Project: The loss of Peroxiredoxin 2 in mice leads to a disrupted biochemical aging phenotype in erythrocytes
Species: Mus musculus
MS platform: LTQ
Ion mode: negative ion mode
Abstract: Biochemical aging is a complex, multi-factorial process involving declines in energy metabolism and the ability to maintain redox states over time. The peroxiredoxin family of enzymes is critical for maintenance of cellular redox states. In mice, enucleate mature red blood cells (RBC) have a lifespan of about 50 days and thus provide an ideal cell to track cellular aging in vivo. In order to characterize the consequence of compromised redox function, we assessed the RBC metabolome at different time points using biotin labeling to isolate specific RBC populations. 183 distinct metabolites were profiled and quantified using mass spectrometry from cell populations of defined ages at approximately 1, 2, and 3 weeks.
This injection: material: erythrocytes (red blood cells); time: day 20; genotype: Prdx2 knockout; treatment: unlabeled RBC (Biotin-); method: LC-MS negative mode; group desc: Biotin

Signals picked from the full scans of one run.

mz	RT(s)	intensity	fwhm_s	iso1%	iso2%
903.9	312	2.2e3	3	-	-
565.6	312	1.9e3	4	-	-
754.4	312	1.6e3	4	-	-
274.7	313	7.5e3	3	-	-
670.2	313	5.8e3	3	-	-
477.3	313	4.6e3	3	-	-
746.4	313	4.5e3	3	-	-
793.3	313	3.3e3	2	-	-
260.1	313	2.6e3	2	-	-
875.8	313	2.2e3	4	-	-
872.4	313	1.9e3	4	-	-
424.7	313	1.1e4	2	-	-
343.3	313	8.6e3	5	-	-
448.6	313	7.4e3	1	-	-
426.3	313	6.3e3	2	-	-
428.3	313	5.2e3	5	-	-
436.8	313	4.0e3	3	-	-
776.4	313	3.1e3	5	-	-
304.5	313	3.0e3	5	-	-
790.5	313	2.9e3	2	-	-
901.9	313	2.8e3	5	-	-
592.7	313	2.7e3	4	-	-
527.1	313	2.1e3	5	-	-
548.4	313	1.9e3	3	-	-
245.1	313	1.1e4	2	-	-
314.4	313	1.0e4	5	-	-
478.8	313	7.5e3	4	-	-
393.3	313	6.4e3	8	-	-
777.7	313	5.0e3	2	-	-
516.2	313	2.3e3	4	-	-
738.4	313	1.4e3	3	-	-
235.2	314	1.4e4	2	-	-
360.3	314	1.2e4	2	-	-
632.1	314	1.1e4	1	-	-
633.2	314	7.6e3	2	30	-
427.2	314	7.6e3	5	-	-
644.3	314	5.5e3	2	-	-
491.1	314	4.8e3	4	-	-
236.3	314	4.6e3	3	-	-
500.0	314	4.6e3	4	-	-
